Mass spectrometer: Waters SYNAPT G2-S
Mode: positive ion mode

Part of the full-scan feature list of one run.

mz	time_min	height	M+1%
693.4508	19.10	3.6e2	-
233.0782	19.16	1.2e3	-
363.3093	19.16	6.7e2	-
696.4356	19.16	6.6e2	-
292.1913	19.16	5.3e2	-
379.1929	19.16	5.1e2	-
290.1751	19.16	3.8e2	-
261.1308	19.24	1.6e3	-
723.5101	19.24	1.3e3	-
837.2251	19.24	9.6e2	-
241.2718	19.24	9.4e2	-
307.2029	19.24	8.5e2	-
195.1229	19.24	5.4e2	-
688.5209	19.24	4.5e2	-
198.1852	19.24	3.7e2	-
170.1655	19.30	1.5e3	-
193.1701	19.30	5.7e2	-
393.2106	19.30	5.7e2	-
285.2922	19.30	5.2e2	-
184.1698	19.30	5.2e2	-
324.3257	19.38	1.9e3	-
305.1568	19.38	1.5e3	26
357.0664	19.38	1.5e3	-
780.1574	19.38	1.3e3	-
841.6556	19.38	7.5e2	-
176.1071	19.38	7.2e2	-
137.0465	19.38	7.1e2	-
570.4564	19.38	6.4e2	-
824.7645	19.38	6.2e2	-
280.1917	19.38	6.0e2	-
270.3135	19.38	5.7e2	-
281.0995	19.38	4.4e2	-
297.0459	19.38	4.3e2	-
435.3668	19.38	3.7e2	-
752.2332	19.44	2.7e3	-
178.1229	19.44	8.0e2	-
304.7433	19.44	6.1e2	-
307.0418	19.44	4.7e2	-
818.6640	19.44	4.2e2	-
373.2183	19.44	3.4e2	-
139.1236	19.52	1.4e3	-
551.4973	19.52	8.9e2	-
277.1904	19.52	7.1e2	-
632.1117	19.52	6.8e2	-
665.4239	19.52	6.4e2	-
533.3414	19.52	6.3e2	-
327.0773	19.52	6.1e2	-
188.1284	19.52	5.7e2	-
389.3967	19.52	5.3e2	-
540.4443	19.52	4.7e2	-
706.1321	19.58	1.5e3	-
413.2657	19.58	7.9e2	-
710.2073	19.58	7.5e2	-
763.2077	19.58	6.1e2	-
668.6061	19.58	5.2e2	-
672.5246	19.58	4.9e2	-
789.6217	19.58	4.8e2	-
509.3566	19.58	4.7e2	-
768.7048	19.58	4.4e2	-
166.1341	19.58	4.4e2	-
241.2353	19.64	1.2e3	-
782.1461	19.64	8.6e2	-
831.6692	19.64	8.3e2	-
685.4320	19.64	6.8e2	-
764.2178	19.64	5.6e2	-
603.5273	19.64	5.1e2	-
162.0921	19.64	5.0e2	-
270.2178	19.64	4.9e2	-
262.1795	19.64	4.7e2	-
110.0719	19.64	4.4e2	-
813.6344	19.64	4.0e2	-
709.1250	19.64	3.9e2	-
322.1362	19.64	3.9e2	-
615.4533	19.64	3.7e2	-
697.6518	19.64	3.5e2	-
388.3926	19.72	1.3e3	-
309.2188	19.72	9.5e2	-
829.6695	19.72	6.7e2	-
182.1734	19.72	6.5e2	-
165.1389	19.72	4.1e2	-
523.3012	19.72	4.0e2	-
688.5119	19.72	3.4e2	-
320.7185	19.78	9.0e2	-
246.7840	19.78	6.4e2	-
649.4197	19.78	5.5e2	-
457.2718	19.78	5.4e2	-
784.4854	19.78	4.0e2	-
706.1228	19.86	1.0e3	-
621.3914	19.86	6.3e2	-
701.4210	19.86	5.7e2	-
608.3789	19.86	5.3e2	-
772.6100	19.86	5.1e2	-
388.2529	19.86	4.1e2	-
591.3868	19.86	3.8e2	-
730.5640	19.86	3.0e2	-
250.1912	19.91	9.2e2	-
669.6222	19.91	6.6e2	-
322.7138	19.91	6.2e2	-
673.3425	19.91	5.3e2	-
429.3158	19.91	5.3e2	-
792.6605	19.91	5.0e2	-
693.1785	19.91	4.8e2	-
389.2528	19.91	4.7e2	-
745.5441	19.91	4.1e2	-
359.2404	19.91	3.7e2	-
829.6519	19.91	3.6e2	-
702.4086	19.91	3.6e2	-
181.1580	19.91	3.4e2	-
707.1280	19.99	1.5e3	-
376.3564	19.99	7.5e2	-
703.5005	19.99	5.5e2	-
405.2227	19.99	5.1e2	-
211.1835	19.99	4.6e2	-
325.2112	19.99	4.4e2	-
103.0764	19.99	3.5e2	-
388.3958	20.05	1.1e3	-
600.4657	20.05	5.7e2	-
401.2636	20.05	5.6e2	-
614.4812	20.05	4.0e2	-
460.4794	20.05	3.4e2	-
696.6455	20.11	7.2e2	-
335.1255	20.11	6.9e2	-
633.1113	20.11	6.2e2	-
796.7341	20.11	6.1e2	-
505.1006	20.11	4.4e2	-
228.2689	20.11	3.6e2	-
459.2791	20.19	7.8e2	-
792.6729	20.19	5.5e2	-
709.4491	20.19	5.0e2	-
307.0455	20.19	4.6e2	-
272.2577	20.19	4.1e2	-
468.3867	20.19	3.8e2	-
423.2170	20.19	3.8e2	-
702.5338	20.19	3.6e2	-
834.7437	20.19	2.6e2	-
129.1030	20.25	7.8e2	-
817.6520	20.25	6.8e2	-
299.1623	20.25	4.7e2	-
516.5391	20.25	4.6e2	-
789.6019	20.25	3.5e2	-
794.7210	20.25	3.4e2	-
252.1708	20.33	7.5e2	-
283.1753	20.33	6.9e2	-
311.2070	20.33	6.1e2	-
845.7036	20.33	6.0e2	84
843.6844	20.33	5.8e2	-
468.5813	20.33	5.7e2	-
689.1906	20.33	5.0e2	-
605.4028	20.33	4.6e2	-
436.3583	20.33	3.7e2	-
267.2142	20.33	3.1e2	-
233.0774	20.39	1.1e3	-
371.2319	20.39	6.6e2	-
186.1859	20.39	5.5e2	-
782.1536	20.39	5.4e2	-
567.3272	20.39	5.0e2	-
832.6779	20.39	4.0e2	-
703.4214	20.39	3.8e2	-
691.4941	20.39	2.6e2	-
845.6908	20.47	9.3e2	-
753.2328	20.47	7.0e2	-
685.4428	20.47	5.2e2	-
246.1817	20.47	5.0e2	-
136.0625	20.47	4.8e2	-
283.0477	20.47	4.6e2	-
827.6468	20.47	4.5e2	-
519.1417	20.47	4.3e2	-
820.7355	20.47	4.2e2	-
363.3103	20.47	4.0e2	-
154.1228	20.47	3.6e2	-
813.6139	20.47	3.2e2	-
678.4680	20.47	2.8e2	-
125.0603	20.47	2.8e2	-
104.1077	20.53	1.7e3	-
815.6464	20.53	6.7e2	-
215.8453	20.53	4.1e2	-
621.3853	20.53	3.0e2	-
428.3724	20.59	6.1e2	-
577.3739	20.59	5.1e2	-
465.3463	20.59	4.9e2	-
803.6447	20.59	4.6e2	-
473.3116	20.59	4.3e2	-
431.3921	20.59	4.2e2	-
839.6187	20.59	3.3e2	-
725.5160	20.67	6.2e2	-
761.5957	20.67	4.3e2	-
571.2739	20.67	3.5e2	-
677.4617	20.67	3.3e2	-
357.0681	20.73	9.1e2	-
782.1401	20.73	6.3e2	-
503.3317	20.73	5.5e2	-
193.1705	20.73	5.0e2	-
162.9001	20.73	4.7e2	-
320.2965	20.73	4.5e2	-
844.6790	20.73	4.3e2	-
460.4786	20.73	4.1e2	-
153.0911	20.73	3.6e2	-
335.3416	20.73	3.4e2	-
841.6639	20.81	7.3e2	-
750.5623	20.81	6.6e2	-
753.4769	20.81	4.0e2	-
706.5055	20.81	3.9e2	-
452.6071	20.87	6.4e2	-
489.3122	20.87	6.2e2	-
693.4496	20.87	5.9e2	-
737.4736	20.87	5.2e2	-
824.7656	20.87	4.6e2	-
144.9279	20.87	4.5e2	-
591.3536	20.87	3.3e2	-
262.7586	20.95	7.5e2	-
547.3591	20.95	6.4e2	-
570.5994	20.95	4.5e2	-
849.4454	20.95	4.5e2	-
270.3165	20.95	4.2e2	-
329.1935	20.95	3.7e2	-
457.3023	20.95	3.6e2	-
179.0352	21.01	7.0e2	-
369.4265	21.01	6.7e2	-
260.7608	21.01	4.9e2	-
706.4938	21.07	5.9e2	-
746.5616	21.07	5.3e2	-
844.6916	21.07	5.0e2	-
454.2143	21.07	4.8e2	-
136.9405	21.07	2.9e2	-
752.2437	21.15	1.2e3	40
705.1215	21.15	8.9e2	-
668.6263	21.15	7.0e2	-
363.3095	21.15	5.7e2	-
561.3737	21.15	5.5e2	-
473.3199	21.15	5.3e2	-
774.5795	21.15	3.5e2	-
162.0914	21.15	3.5e2	-
366.1601	21.20	7.6e2	-
611.3547	21.20	6.4e2	-
213.8475	21.20	5.9e2	-
709.4440	21.20	5.8e2	-
699.4076	21.20	4.6e2	-
591.3872	21.20	4.5e2	-
749.5136	21.20	3.3e2	-
786.5998	21.29	8.7e2	-
318.7190	21.29	7.4e2	-
517.3498	21.29	5.8e2	-
813.6095	21.29	5.2e2	-
340.3935	21.29	5.2e2	-
842.6627	21.29	4.5e2	-
238.1807	21.29	4.2e2	-
128.1186	21.29	3.9e2	-
828.6562	21.29	3.3e2	-
223.1811	21.29	3.0e2	-
603.5398	21.29	2.9e2	-
264.7565	21.29	2.7e2	-
503.1094	21.34	9.0e2	-
788.6144	21.34	7.8e2	-
416.0363	21.34	4.3e2	-
497.5961	21.34	4.2e2	-
359.2395	21.34	3.8e2	-
802.6012	21.34	3.5e2	-
286.3102	21.42	1.2e3	-
701.4058	21.42	1.2e3	-
470.5789	21.42	6.5e2	-
244.7870	21.42	6.0e2	-
585.2942	21.42	5.7e2	-
498.2380	21.42	5.5e2	-
703.4976	21.42	4.9e2	-
751.5623	21.42	4.4e2	-
335.1677	21.42	4.3e2	-
479.6262	21.42	4.2e2	-
600.4714	21.42	3.7e2	-
820.7274	21.42	3.5e2	-
787.5930	21.48	9.6e2	-
266.1951	21.48	6.4e2	-
564.3585	21.48	5.8e2	-
175.1448	21.48	5.5e2	-
351.0997	21.48	5.3e2	-
211.1809	21.48	4.5e2	-
813.6411	21.48	4.1e2	-
116.8916	21.48	3.3e2	-
753.2363	21.54	6.9e2	-
327.2031	21.54	6.8e2	-
717.3712	21.54	5.7e2	-
282.0541	21.54	5.4e2	-
753.4720	21.54	5.1e2	-
188.1756	21.54	3.9e2	-
308.2183	21.54	3.8e2	-
251.0467	21.54	3.6e2	-
310.2209	21.54	3.5e2	-
364.3201	21.54	3.1e2	-
611.3469	21.62	4.2e2	-
256.2636	21.62	3.1e2	-
815.6544	21.68	1.0e3	-
230.1515	21.68	7.8e2	-
745.5456	21.68	6.6e2	-
621.4052	21.68	6.6e2	-
811.5998	21.68	5.6e2	-
322.7135	21.68	5.3e2	-
818.6747	21.68	5.2e2	-
732.5396	21.68	4.5e2	-
328.2074	21.68	4.1e2	-
677.4649	21.68	3.9e2	-
136.0621	21.68	3.6e2	-
672.5208	21.68	3.6e2	-
829.6621	21.76	1.1e3	51
811.5863	21.76	7.3e2	-
533.3373	21.76	6.8e2	-
835.5900	21.76	6.6e2	-
182.1740	21.76	5.8e2	-
702.3999	21.76	4.1e2	-
207.1857	21.76	3.9e2	-
460.4780	21.76	3.8e2	-
509.4287	21.76	3.7e2	-
584.4728	21.76	3.5e2	-
664.5085	21.76	3.2e2	-
787.6072	21.82	1.2e3	-
437.2064	21.82	5.8e2	-
297.2181	21.82	5.3e2	-
565.5189	21.82	4.2e2	-
431.0867	21.82	4.0e2	-
577.5178	21.82	3.8e2	-
312.3626	21.90	9.6e2	-
761.3946	21.90	7.9e2	-
608.3846	21.90	7.3e2	-
567.3291	21.90	6.8e2	-
577.3675	21.90	6.5e2	-
405.2250	21.90	5.9e2	-
179.0357	21.90	5.0e2	-
490.3193	21.90	4.3e2	-
634.4437	21.90	3.8e2	-
411.1837	21.90	3.7e2	-
815.6455	21.96	1.4e3	-
454.2119	21.96	8.4e2	-
717.5175	21.96	6.1e2	-
732.5521	21.96	6.1e2	-
224.1292	21.96	5.9e2	-
457.2710	21.96	5.8e2	-
702.4192	21.96	5.8e2	-
720.5243	21.96	4.6e2	-
655.3803	21.96	4.1e2	-
369.3875	22.02	9.0e2	-
323.1969	22.02	7.8e2	-
509.3590	22.02	7.1e2	-
813.6228	22.02	7.0e2	-
437.3166	22.02	6.2e2	-
338.6869	22.02	6.0e2	-
649.4327	22.02	5.3e2	-
570.5918	22.02	4.3e2	-
281.0998	22.02	3.7e2	-
162.9004	22.02	3.3e2	-
441.2932	22.02	2.8e2	-
803.6548	22.10	8.7e2	-
489.3159	22.10	8.6e2	-
517.3424	22.10	6.5e2	-
343.0734	22.10	6.4e2	-
591.3803	22.10	5.6e2	-
603.5292	22.10	5.4e2	-
512.4148	22.10	5.3e2	-
762.5642	22.10	5.2e2	-
847.7019	22.10	4.5e2	-
686.4421	22.10	3.0e2	-
561.3652	22.16	5.4e2	-
839.6203	22.16	5.3e2	-
283.1746	22.16	5.2e2	-
403.3624	22.16	4.7e2	-
427.3878	22.16	3.7e2	-
227.2003	22.16	3.5e2	-
137.0463	22.16	3.2e2	-
723.5008	22.24	7.5e2	-
331.1500	22.24	4.8e2	-
830.6781	22.24	4.3e2	-
575.4992	22.24	4.0e2	-
499.1517	22.30	1.3e3	-
788.5997	22.30	9.5e2	-
750.5556	22.30	6.9e2	-
393.2091	22.30	6.3e2	-
322.1336	22.30	5.8e2	-
516.5440	22.30	5.1e2	-
761.5741	22.30	4.9e2	-
600.4681	22.30	4.9e2	-
761.6001	22.30	3.8e2	-
637.3908	22.30	3.0e2	-
839.6374	22.38	6.9e2	-
843.6956	22.38	6.6e2	-
459.3071	22.38	6.5e2	-
707.1407	22.38	6.2e2	-
822.7466	22.38	5.4e2	-
402.4064	22.38	5.4e2	-
371.3283	22.38	4.9e2	-
803.6444	22.44	9.4e2	-
789.6257	22.44	7.6e2	-
790.5925	22.44	7.4e2	-
476.3047	22.44	6.2e2	-
283.0477	22.44	5.8e2	-
842.6608	22.44	5.6e2	-
776.5694	22.44	5.5e2	-
523.6009	22.44	5.0e2	-
737.4786	22.44	4.8e2	-
453.2129	22.50	1.7e3	-
685.4359	22.50	6.4e2	-
665.4618	22.50	6.0e2	-
551.5051	22.50	5.8e2	-
832.6824	22.58	8.8e2	-
